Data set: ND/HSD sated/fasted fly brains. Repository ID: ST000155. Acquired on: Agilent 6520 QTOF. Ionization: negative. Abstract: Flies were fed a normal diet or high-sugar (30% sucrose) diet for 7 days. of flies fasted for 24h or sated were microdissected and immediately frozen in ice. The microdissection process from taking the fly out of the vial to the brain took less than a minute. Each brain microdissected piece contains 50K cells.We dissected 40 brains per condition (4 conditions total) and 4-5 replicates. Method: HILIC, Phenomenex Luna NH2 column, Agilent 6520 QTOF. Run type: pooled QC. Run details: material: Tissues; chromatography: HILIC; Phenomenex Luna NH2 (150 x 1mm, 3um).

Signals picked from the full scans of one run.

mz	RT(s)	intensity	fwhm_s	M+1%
199.148	150	2.5e3	10	-
311.202	151	3.1e3	7	-
136.936	151	2.9e3	14	-
154.946	152	1.0e4	13	-
966.996	154	4.8e4	17	20
955.971	154	3.1e4	17	20
119.036	154	1.3e4	33	-
966.000	155	4.0e4	17	-
996.010	155	2.3e4	18	25
1001.918	155	1.7e4	20	18
999.920	155	1.6e4	21	25
1040.038	155	1.4e4	64	31
982.992	155	1.3e4	17	23
1033.988	155	1.0e4	20	24
1015.983	155	5.7e3	17	30
820.574	156	1.3e4	7	42
794.550	156	5.3e3	6	44
235.180	156	3.5e3	12	-
699.496	156	2.5e3	6	45
846.596	157	7.5e3	7	45
697.480	157	2.5e3	8	54
766.523	157	2.5e3	8	40
816.570	158	2.3e4	6	47
842.581	158	1.5e4	6	-
790.555	158	1.1e4	4	41
840.573	158	8.8e3	7	53
233.154	158	8.5e3	5	-
814.558	158	8.2e3	6	47
788.543	158	4.5e3	6	38
151.039	159	1.8e4	9	11
580.344	161	2.3e4	5	29
554.327	161	1.9e4	6	-
578.344	161	1.9e4	5	34
552.330	161	1.5e4	6	29
556.324	161	1.1e4	6	25
176.071	161	9.7e3	7	12
433.234	161	3.9e3	8	40
435.250	161	3.7e3	7	28
407.220	161	3.6e3	6	26
584.355	161	2.7e3	6	25
528.288	162	3.1e3	7	-
564.343	164	7.0e3	6	40
248.972	166	3.1e3	10	-
264.160	168	4.2e3	6	17
695.310	168	2.8e3	6	39
756.589	171	2.4e4	7	48
754.573	171	2.1e4	7	48
768.555	171	4.7e3	7	48
728.559	172	6.4e5	7	43
726.544	172	4.7e5	7	45
770.569	172	7.6e3	9	47
772.582	172	3.0e3	10	39
725.529	172	2.4e3	7	-
742.539	173	7.5e5	7	44
740.523	173	5.4e5	7	44
738.507	173	2.6e5	7	44
702.542	173	3.8e4	8	46
700.526	173	1.3e4	7	46
698.511	173	8.2e3	7	46
720.505	173	8.1e3	7	40
279.233	173	7.0e3	8	-
281.253	173	3.8e3	4	-
277.216	173	3.4e3	7	-
714.508	174	3.4e5	7	41
716.522	174	2.9e5	7	40
712.492	174	1.3e5	7	44
736.491	174	4.3e4	6	44
688.492	175	3.3e4	7	40
686.475	175	1.6e4	7	43
734.477	175	6.9e3	7	46
710.475	175	6.6e3	7	45
660.462	176	4.2e3	8	39
580.339	181	5.2e3	7	41
635.411	181	2.6e3	8	59
473.305	184	3.5e3	8	38
281.265	185	3.1e3	19	-
687.544	187	7.7e4	13	40
583.367	188	3.6e3	11	45
685.529	190	7.8e3	15	45
659.513	192	5.7e4	13	40
555.334	192	4.5e3	11	36
657.497	194	1.4e4	12	44
631.481	195	2.5e4	11	35
629.466	196	3.0e3	12	44
715.546	196	2.8e3	6	-
327.265	201	9.4e3	14	24
715.519	204	2.8e3	72	-
786.564	208	1.5e4	13	47
466.330	209	1.8e4	13	28
800.544	210	1.7e4	14	49
798.528	210	1.4e4	14	41
784.549	210	1.1e4	13	49
480.308	211	3.2e4	13	25
796.513	212	5.7e3	13	55
478.293	214	9.0e4	13	24
772.513	214	9.6e3	13	42
774.528	214	8.4e3	14	43
281.250	214	3.7e3	16	-
804.401	214	2.6e3	13	57
770.502	217	4.0e3	9	-
476.278	218	9.3e4	13	26
279.233	218	4.0e3	14	-
489.278	218	3.3e3	13	45
788.975	219	2.7e3	12	24
452.277	220	2.6e4	14	25
474.264	221	2.5e4	12	24
253.217	222	2.8e3	16	20
450.262	224	5.2e4	14	25
473.281	224	8.7e3	11	-
349.242	224	2.7e3	12	24
704.559	225	2.7e3	17	40
466.315	226	4.7e3	15	29
653.301	226	3.0e3	16	37
335.226	227	3.9e3	13	21
395.248	228	4.0e3	16	29
439.273	228	2.8e3	15	25
421.226	229	2.9e4	15	23
351.221	229	4.4e3	16	22
465.304	230	1.0e4	13	-
321.210	231	1.2e4	16	22
659.248	232	3.2e3	14	41
485.283	233	3.9e5	15	30
451.451	233	5.0e3	17	41
382.236	234	2.6e3	17	-
337.205	236	1.5e4	14	20
469.284	236	3.9e3	17	33
773.532	237	1.5e4	16	-
775.542	237	2.7e3	16	34
771.517	238	3.7e4	16	45
381.232	238	1.1e4	16	-
307.194	238	9.6e3	13	20
425.257	238	7.4e3	16	26
513.309	238	2.6e3	16	39
423.420	239	8.5e3	16	35
769.502	241	2.1e4	16	47
747.516	241	1.3e4	16	42
745.504	242	2.9e4	15	45
767.487	242	4.5e3	17	52
717.518	242	3.2e3	18	-
409.404	242	2.8e3	17	36
293.179	243	7.3e4	14	17
743.497	244	1.1e4	11	46
367.217	244	5.9e3	17	22
396.392	244	4.7e3	20	-
411.242	244	4.6e3	16	25
323.190	245	6.6e3	17	17
353.200	246	1.8e4	14	18
719.487	246	6.0e3	17	49
395.389	247	1.5e4	21	-
397.226	247	9.9e3	16	26
441.252	247	5.1e3	17	27
455.268	247	2.6e3	18	-
717.502	248	2.9e3	11	-
309.174	249	2.3e4	15	19
349.206	250	3.5e3	15	24
279.163	251	9.8e3	18	19
339.199	252	3.0e4	16	23
381.373	253	4.9e3	18	29
265.147	256	1.3e5	16	14
393.373	256	8.2e3	17	30
439.112	257	5.0e3	16	30
367.357	258	5.5e4	17	25
325.184	261	1.0e5	17	21
499.148	261	6.4e3	18	-
705.991	262	3.8e3	453	-
353.341	264	4.7e3	18	30
303.199	265	2.3e4	19	19
183.011	266	3.6e3	27	-
311.168	269	1.0e5	17	20
485.133	269	6.2e3	18	-
744.549	270	2.5e3	45	-
339.326	271	4.7e4	18	25
653.285	273	2.8e3	16	-
486.135	274	2.5e3	17	-
215.032	275	1.4e4	79	8
285.100	275	2.9e3	111	-
297.153	279	3.9e4	18	19
471.117	279	3.3e3	19	30
275.168	281	4.8e4	21	18
248.972	281	7.5e3	102	-
449.133	282	6.6e3	22	31
617.284	282	3.1e3	22	32
311.295	284	1.8e4	20	27
131.090	284	3.0e3	40	11
130.087	289	3.6e4	45	-
309.279	292	3.9e3	20	30
342.114	293	2.6e3	28	-
297.278	294	4.8e3	23	21
232.924	299	2.7e3	35	-
283.264	302	6.4e5	20	19
379.251	302	1.3e4	20	31
377.234	308	4.4e3	22	31
321.210	309	1.2e4	19	-
281.249	310	2.3e5	21	20
864.563	311	3.5e3	23	33
269.248	312	2.8e4	21	20
322.214	313	2.6e3	18	-
861.547	314	6.6e4	27	39
280.236	315	2.9e4	21	-
267.232	315	6.7e3	24	24
